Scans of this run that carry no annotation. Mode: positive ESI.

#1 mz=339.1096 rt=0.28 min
OTHER PEAKS (up to 25%) | 308.903, 258.962, 105.033, 339.112, 290.898, 269.919, 294.922, 310.902, 234.901
MAIN PEAKS (over 25%) | 337.105

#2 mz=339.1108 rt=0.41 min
OTHER PEAKS (up to 25%) | 308.906, 290.897, 269.920, 299.902, 258.963, 105.033, 337.061, 270.925, 300.914
MAIN PEAKS (over 25%) | 337.106

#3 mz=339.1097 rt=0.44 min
OTHER PEAKS (up to 25%) | 308.905, 290.897, 295.919, 258.963, 309.909, 105.034, 269.922, 299.905, 329.891
MAIN PEAKS (over 25%) | 337.106

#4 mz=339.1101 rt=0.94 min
OTHER PEAKS (up to 25%) | 308.908, 105.034, 290.898, 269.919, 299.905, 163.075, 267.915, 260.918, 309.905
MAIN PEAKS (over 25%) | 337.105

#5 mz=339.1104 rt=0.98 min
OTHER PEAKS (up to 25%) | 290.899, 299.901, 105.033, 269.921, 310.907, 308.907, 267.918, 276.907, 163.078
MAIN PEAKS (over 25%) | 337.105

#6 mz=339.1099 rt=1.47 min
OTHER PEAKS (up to 25%) | 290.899, 308.906, 299.904, 163.076, 269.920, 258.963, 339.112, 252.917, 300.903
MAIN PEAKS (over 25%) | 337.106

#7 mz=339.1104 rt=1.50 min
OTHER PEAKS (up to 25%) | 258.962, 105.034, 308.906, 290.896, 163.077, 269.917, 313.930, 230.929, 299.904
MAIN PEAKS (over 25%) | 337.104

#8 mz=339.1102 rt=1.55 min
OTHER PEAKS (up to 25%) | 290.896, 308.906, 105.034, 299.903, 269.918, 258.964, 314.926, 252.914, 312.924
MAIN PEAKS (over 25%) | 337.104

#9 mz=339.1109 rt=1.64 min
OTHER PEAKS (up to 25%) | 290.899, 308.906, 105.034, 258.964, 163.074, 339.111, 295.921, 299.909, 254.875
MAIN PEAKS (over 25%) | 337.104

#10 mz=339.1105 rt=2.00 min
OTHER PEAKS (up to 25%) | 308.909, 299.905, 294.914, 290.895, 163.075, 313.931, 339.106, 296.918, 331.211
MAIN PEAKS (over 25%) | 337.104

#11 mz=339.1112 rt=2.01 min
OTHER PEAKS (up to 25%) | 308.902, 105.033, 299.899, 290.900, 296.913, 163.076, 269.920, 297.898, 272.887
MAIN PEAKS (over 25%) | 337.104

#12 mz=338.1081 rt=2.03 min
OTHER PEAKS (up to 25%) | 296.915, 276.907, 299.904, 269.918, 260.915
MAIN PEAKS (over 25%) | 338.109, 312.928, 290.898, 294.919, 308.911

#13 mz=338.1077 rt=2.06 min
OTHER PEAKS (up to 25%) | 269.923, 312.876, 314.924, 296.915
MAIN PEAKS (over 25%) | 338.107, 294.917, 312.925, 308.905, 276.909, 290.894

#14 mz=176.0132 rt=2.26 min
OTHER PEAKS (up to 25%) | 91.055, 170.963, 173.967
MAIN PEAKS (over 25%) | 156.964, 140.961, 158.972, 138.960, 152.952

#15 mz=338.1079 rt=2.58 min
OTHER PEAKS (up to 25%) | 295.914, 269.921, 258.967, 296.916
MAIN PEAKS (over 25%) | 338.107, 294.918, 312.927, 308.906, 290.899, 276.908

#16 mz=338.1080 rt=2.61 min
OTHER PEAKS (up to 25%) | 269.919, 296.921, 314.924
MAIN PEAKS (over 25%) | 338.108, 294.919, 312.929, 276.910, 290.896, 308.907, 258.966

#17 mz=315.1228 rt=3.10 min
OTHER PEAKS (up to 25%) | 150.063, 294.919, 276.909, 106.039, 312.926
MAIN PEAKS (over 25%) | 149.060, 105.033

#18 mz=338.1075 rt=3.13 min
OTHER PEAKS (up to 25%) | 290.899, 313.926
MAIN PEAKS (over 25%) | 294.922, 312.931, 338.107, 276.907, 308.911, 258.960, 260.918, 270.918

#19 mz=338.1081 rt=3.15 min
OTHER PEAKS (up to 25%) | 314.927, 260.911, 266.947, 295.912, 296.916
MAIN PEAKS (over 25%) | 338.108, 294.920, 312.925, 276.909, 308.905

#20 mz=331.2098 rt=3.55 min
OTHER PEAKS (up to 25%) | 105.034, 329.191, 137.005, 299.904, 248.938, 171.016, 308.904
MAIN PEAKS (over 25%) | 331.208, 149.059

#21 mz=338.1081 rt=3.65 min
OTHER PEAKS (up to 25%) | 299.901, 314.925, 198.998
MAIN PEAKS (over 25%) | 338.109, 294.917, 312.929, 308.908, 276.908, 258.964, 290.901

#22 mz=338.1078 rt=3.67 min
OTHER PEAKS (up to 25%) | 295.916, 290.898, 260.915, 258.963, 296.907
MAIN PEAKS (over 25%) | 338.109, 294.917, 312.931, 308.910, 276.906

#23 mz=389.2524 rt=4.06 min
OTHER PEAKS (up to 25%) | 387.234, 336.920, 364.907, 320.915, 346.900, 350.874
MAIN PEAKS (over 25%) | 389.250

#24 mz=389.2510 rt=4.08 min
OTHER PEAKS (up to 25%) | 387.233, 336.914, 318.904, 308.908, 346.901, 364.915, 58.966, 382.909, 233.077
MAIN PEAKS (over 25%) | 389.250

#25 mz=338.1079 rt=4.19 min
OTHER PEAKS (up to 25%) | 276.912, 308.907, 299.906, 290.897, 258.967, 296.913, 309.903
MAIN PEAKS (over 25%) | 338.110, 294.918, 312.931

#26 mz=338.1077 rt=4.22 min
OTHER PEAKS (up to 25%) | 290.900, 308.903, 314.925, 258.963, 273.096, 299.899
MAIN PEAKS (over 25%) | 338.107, 312.926, 294.919, 276.906

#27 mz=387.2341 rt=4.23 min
OTHER PEAKS (up to 25%) | 336.917, 318.908, 250.946, 336.881, 368.887
MAIN PEAKS (over 25%) | 387.235

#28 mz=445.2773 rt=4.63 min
OTHER PEAKS (up to 25%) | 443.328, 262.923, 329.889
MAIN PEAKS (over 25%) | 445.278

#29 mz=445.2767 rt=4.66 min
OTHER PEAKS (up to 25%) | 443.339, 358.363, 368.889, 214.923
MAIN PEAKS (over 25%) | 445.278

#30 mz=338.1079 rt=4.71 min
OTHER PEAKS (up to 25%) | 308.909, 276.907, 258.963, 295.917, 296.914, 290.898
MAIN PEAKS (over 25%) | 338.108, 294.918, 312.928

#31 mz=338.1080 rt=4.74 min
OTHER PEAKS (up to 25%) | 312.926, 290.898, 261.915, 276.911
MAIN PEAKS (over 25%) | 338.108, 294.917, 308.907

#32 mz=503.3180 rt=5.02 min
OTHER PEAKS (up to 25%) | 446.869, 136.920
MAIN PEAKS (over 25%) | 503.319

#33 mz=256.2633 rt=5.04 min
OTHER PEAKS (up to 25%) | 240.268, 254.246, 116.997, 230.929, 237.240, 98.987
MAIN PEAKS (over 25%) | 236.237, 234.950, 256.264, 252.953

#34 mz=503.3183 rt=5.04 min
OTHER PEAKS (up to 25%) | 428.844, 337.101, 269.919
MAIN PEAKS (over 25%) | 503.319

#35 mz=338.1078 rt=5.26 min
OTHER PEAKS (up to 25%) | 310.915, 308.905, 252.910, 294.917
MAIN PEAKS (over 25%) | 338.109, 312.934

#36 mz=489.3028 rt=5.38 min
OTHER PEAKS (up to 25%) | 428.857, 446.863, 368.887, 410.846, 448.852, 464.869, 351.873, 429.847, 487.351
MAIN PEAKS (over 25%) | 489.303

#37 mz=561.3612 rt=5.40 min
OTHER PEAKS (up to 25%) | 337.103, 429.351
MAIN PEAKS (over 25%) | 561.361

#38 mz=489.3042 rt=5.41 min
OTHER PEAKS (up to 25%) | 428.855, 446.853, 368.886, 386.891, 350.877, 410.849, 447.857, 380.843, 412.847
MAIN PEAKS (over 25%) | 489.306

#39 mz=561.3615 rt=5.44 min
OTHER PEAKS (up to 25%) | 337.103, 279.046
MAIN PEAKS (over 25%) | 561.360

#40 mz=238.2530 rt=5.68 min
OTHER PEAKS (up to 25%) | 105.034, 215.022, 122.096, 124.079, 126.088, 98.988
MAIN PEAKS (over 25%) | 238.252

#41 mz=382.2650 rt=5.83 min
OTHER PEAKS (up to 25%) | 172.066, 331.218, 174.082
MAIN PEAKS (over 25%) | 171.062, 382.266, 173.078

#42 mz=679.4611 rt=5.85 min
OTHER PEAKS (up to 25%) | 365.133, 337.105, 366.141, 677.446, 338.105, 477.043, 367.142
MAIN PEAKS (over 25%) | 679.461

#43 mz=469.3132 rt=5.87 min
OTHER PEAKS (up to 25%) | 259.112, 173.079, 171.061, 215.088, 261.128, 217.104, 363.251
MAIN PEAKS (over 25%) | 469.313

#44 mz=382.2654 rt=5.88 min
OTHER PEAKS (up to 25%) | 331.216, 129.052
MAIN PEAKS (over 25%) | 171.062, 382.265, 173.079

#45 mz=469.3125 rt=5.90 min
OTHER PEAKS (up to 25%) | 215.088, 260.117, 217.106, 261.130, 171.062, 136.919
MAIN PEAKS (over 25%) | 469.313, 259.116

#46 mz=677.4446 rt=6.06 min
OTHER PEAKS (up to 25%) | 365.135, 337.104, 366.136, 338.107
MAIN PEAKS (over 25%) | 677.445

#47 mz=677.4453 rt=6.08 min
OTHER PEAKS (up to 25%) | 365.135, 337.104, 366.139, 338.110
MAIN PEAKS (over 25%) | 677.446

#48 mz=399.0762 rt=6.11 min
OTHER PEAKS (up to 25%) | 337.104, 397.318, 149.061, 371.053, 197.008, 215.024, 241.043, 372.051
MAIN PEAKS (over 25%) | 379.314, 380.319

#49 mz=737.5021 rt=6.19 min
OTHER PEAKS (up to 25%) | 735.481
MAIN PEAKS (over 25%) | 737.503

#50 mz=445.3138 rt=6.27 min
OTHER PEAKS (up to 25%) | 443.329, 437.186, 419.178
MAIN PEAKS (over 25%) | 445.313

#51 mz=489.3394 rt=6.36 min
OTHER PEAKS (up to 25%) | 401.168, 420.180, 487.363, 438.191, 383.152, 421.178, 442.192
MAIN PEAKS (over 25%) | 489.341, 419.177, 437.188

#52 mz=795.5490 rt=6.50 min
OTHER PEAKS (up to 25%) | 795.389, 794.070
MAIN PEAKS (over 25%) | 795.545

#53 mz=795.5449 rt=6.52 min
OTHER PEAKS (up to 25%) | 793.532
MAIN PEAKS (over 25%) | 795.546

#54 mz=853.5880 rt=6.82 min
OTHER PEAKS (up to 25%) | 233.080
MAIN PEAKS (over 25%) | 853.587

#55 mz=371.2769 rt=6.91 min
OTHER PEAKS (up to 25%) | 369.297, 247.931, 369.261, 149.056
MAIN PEAKS (over 25%) | 371.278

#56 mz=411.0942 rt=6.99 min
OTHER PEAKS (up to 25%) | 370.887
MAIN PEAKS (over 25%) | 411.094

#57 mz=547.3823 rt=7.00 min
OTHER PEAKS (up to 25%) | 337.106, 545.366, 494.016
MAIN PEAKS (over 25%) | 547.382

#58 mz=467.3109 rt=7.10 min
OTHER PEAKS (up to 25%) | 465.309, 337.100, 403.180, 339.218, 249.103
MAIN PEAKS (over 25%) | 467.308, 464.304

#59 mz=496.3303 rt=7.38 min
OTHER PEAKS (up to 25%) | 402.839
MAIN PEAKS (over 25%) | 496.333

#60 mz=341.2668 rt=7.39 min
OTHER PEAKS (up to 25%) | 163.074, 105.034, 290.905, 164.077
MAIN PEAKS (over 25%) | 341.266

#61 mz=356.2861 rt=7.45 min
OTHER PEAKS (up to 25%) | 340.345, 163.077
MAIN PEAKS (over 25%) | 356.287, 338.343

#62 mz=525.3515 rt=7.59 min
OTHER PEAKS (up to 25%) | 522.593, 133.086, 522.341, 89.060, 523.607, 327.198, 177.113
MAIN PEAKS (over 25%) | 525.351

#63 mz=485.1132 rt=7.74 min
OTHER PEAKS (up to 25%) | 89.062, 133.085, 320.899
MAIN PEAKS (over 25%) | 485.114

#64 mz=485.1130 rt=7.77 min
OTHER PEAKS (up to 25%) | 89.060, 133.086, 90.978
MAIN PEAKS (over 25%) | 485.112

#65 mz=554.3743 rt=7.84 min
OTHER PEAKS (up to 25%) | 551.630, 551.360, 551.861, 240.921
MAIN PEAKS (over 25%) | 554.373

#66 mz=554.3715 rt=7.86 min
OTHER PEAKS (up to 25%) | 551.632, 552.635, 551.359, 175.133, 117.088
MAIN PEAKS (over 25%) | 554.372

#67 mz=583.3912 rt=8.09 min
OTHER PEAKS (up to 25%) | 519.258, 117.089, 330.888
MAIN PEAKS (over 25%) | 583.393

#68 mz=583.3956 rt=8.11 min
OTHER PEAKS (up to 25%) | 519.268, 402.843
MAIN PEAKS (over 25%) | 583.393

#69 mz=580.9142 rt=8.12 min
MAIN PEAKS (over 25%) | 175.135, 450.825

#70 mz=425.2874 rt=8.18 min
OTHER PEAKS (up to 25%) | 240.916, 222.909, 365.134, 90.977, 220.933, 280.904, 342.836, 360.833
MAIN PEAKS (over 25%) | 425.286

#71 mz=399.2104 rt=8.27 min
OTHER PEAKS (up to 25%) | 243.073, 156.135, 215.022, 311.299, 285.062
MAIN PEAKS (over 25%) | 399.213

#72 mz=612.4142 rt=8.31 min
OTHER PEAKS (up to 25%) | 117.092, 337.104
MAIN PEAKS (over 25%) | 612.419

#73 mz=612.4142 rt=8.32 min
OTHER PEAKS (up to 25%) | 337.099, 399.218
MAIN PEAKS (over 25%) | 612.417

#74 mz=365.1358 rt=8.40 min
OTHER PEAKS (up to 25%) | 158.964, 243.098, 90.977, 105.033
MAIN PEAKS (over 25%) | 365.136

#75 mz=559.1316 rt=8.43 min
OTHER PEAKS (up to 25%) | 357.068, 301.061, 227.040, 301.210, 223.064, 225.058, 285.010, 300.061, 287.004
MAIN PEAKS (over 25%) | 559.131

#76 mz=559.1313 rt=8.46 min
OTHER PEAKS (up to 25%) | 357.064, 223.062, 358.065, 301.060, 356.073, 299.061, 225.063, 224.063, 285.008
MAIN PEAKS (over 25%) | 559.130

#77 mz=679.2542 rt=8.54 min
OTHER PEAKS (up to 25%) | 366.139, 338.106, 368.287, 367.144, 353.283, 350.775, 677.465, 359.284
MAIN PEAKS (over 25%) | 365.135, 337.104

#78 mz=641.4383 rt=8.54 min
OTHER PEAKS (up to 25%) | 171.015, 391.307, 153.006, 639.390
MAIN PEAKS (over 25%) | 641.438

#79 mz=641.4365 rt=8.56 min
OTHER PEAKS (up to 25%) | 171.018, 391.314, 337.102
MAIN PEAKS (over 25%) | 641.437

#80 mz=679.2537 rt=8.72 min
OTHER PEAKS (up to 25%) | 366.139, 338.110, 359.284, 368.294, 353.293, 226.952, 359.791, 677.447
MAIN PEAKS (over 25%) | 365.135, 337.105

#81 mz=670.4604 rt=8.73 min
OTHER PEAKS (up to 25%) | 117.092, 385.237, 337.103, 460.812
MAIN PEAKS (over 25%) | 670.458

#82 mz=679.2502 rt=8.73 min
OTHER PEAKS (up to 25%) | 366.140, 338.109, 359.282, 226.950, 368.283, 353.283, 243.098, 677.430
MAIN PEAKS (over 25%) | 365.136, 337.104

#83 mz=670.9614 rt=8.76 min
OTHER PEAKS (up to 25%) | 117.095, 385.236
MAIN PEAKS (over 25%) | 670.961

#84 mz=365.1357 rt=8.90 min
OTHER PEAKS (up to 25%) | 90.978, 158.964, 243.099, 226.951
MAIN PEAKS (over 25%) | 365.136

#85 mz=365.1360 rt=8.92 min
OTHER PEAKS (up to 25%) | 90.977, 158.964, 243.101, 226.946, 300.885
MAIN PEAKS (over 25%) | 365.136

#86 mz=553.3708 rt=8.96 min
OTHER PEAKS (up to 25%) | 553.370, 550.560, 216.926
MAIN PEAKS (over 25%) | 550.630, 551.632

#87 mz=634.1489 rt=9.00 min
OTHER PEAKS (up to 25%) | 158.964, 358.070, 300.062, 357.065, 356.069, 301.058, 225.060, 299.060
MAIN PEAKS (over 25%) | 634.150, 226.952

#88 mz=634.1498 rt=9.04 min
OTHER PEAKS (up to 25%) | 226.951, 357.066, 158.965, 356.070, 287.005, 358.071, 224.065, 300.063, 301.061
MAIN PEAKS (over 25%) | 634.151

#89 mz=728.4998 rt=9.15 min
OTHER PEAKS (up to 25%) | 337.104, 365.137, 458.838, 480.836
MAIN PEAKS (over 25%) | 728.500

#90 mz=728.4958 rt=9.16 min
OTHER PEAKS (up to 25%) | 337.105, 175.133, 322.867
MAIN PEAKS (over 25%) | 728.501

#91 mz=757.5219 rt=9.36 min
OTHER PEAKS (up to 25%) | 158.963, 226.952, 175.133, 337.102, 216.921, 81.031, 117.089
MAIN PEAKS (over 25%) | 757.522

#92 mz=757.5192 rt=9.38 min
OTHER PEAKS (up to 25%) | 226.951, 216.921, 352.898, 117.091
MAIN PEAKS (over 25%) | 757.521

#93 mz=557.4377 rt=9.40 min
OTHER PEAKS (up to 25%) | 240.915, 216.921, 226.949, 308.906, 158.964, 330.885, 90.977, 348.902, 218.920
MAIN PEAKS (over 25%) | 557.441

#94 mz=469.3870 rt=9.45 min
OTHER PEAKS (up to 25%) | 129.987, 90.976
MAIN PEAKS (over 25%) | 469.387

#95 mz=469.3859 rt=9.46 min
OTHER PEAKS (up to 25%) | 129.987, 337.105, 197.967, 128.956, 184.890
MAIN PEAKS (over 25%) | 469.386

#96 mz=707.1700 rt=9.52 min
OTHER PEAKS (up to 25%) | 226.950, 365.138, 158.964, 430.849, 705.438, 498.829, 228.953, 705.534, 703.507
MAIN PEAKS (over 25%) | 707.168

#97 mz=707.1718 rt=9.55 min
OTHER PEAKS (up to 25%) | 226.949, 365.133, 158.963, 390.855, 366.137, 355.067
MAIN PEAKS (over 25%) | 707.170

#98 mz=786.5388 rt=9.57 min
OTHER PEAKS (up to 25%) | 365.136, 226.952, 366.137, 556.829, 398.875, 466.863, 534.851, 175.131, 117.091
MAIN PEAKS (over 25%) | 786.542

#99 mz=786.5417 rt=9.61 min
OTHER PEAKS (up to 25%) | 365.137, 398.877, 226.954, 366.141, 534.853, 429.289, 558.800, 540.777, 466.867
MAIN PEAKS (over 25%) | 786.542

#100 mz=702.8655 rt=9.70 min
OTHER PEAKS (up to 25%) | 158.964, 362.928, 90.977, 227.954, 337.106, 365.135, 644.008, 430.910, 294.938
MAIN PEAKS (over 25%) | 226.952

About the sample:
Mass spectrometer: impact
Method: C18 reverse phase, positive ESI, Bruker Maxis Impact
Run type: blank
Study: SEED Grants - - Fecal
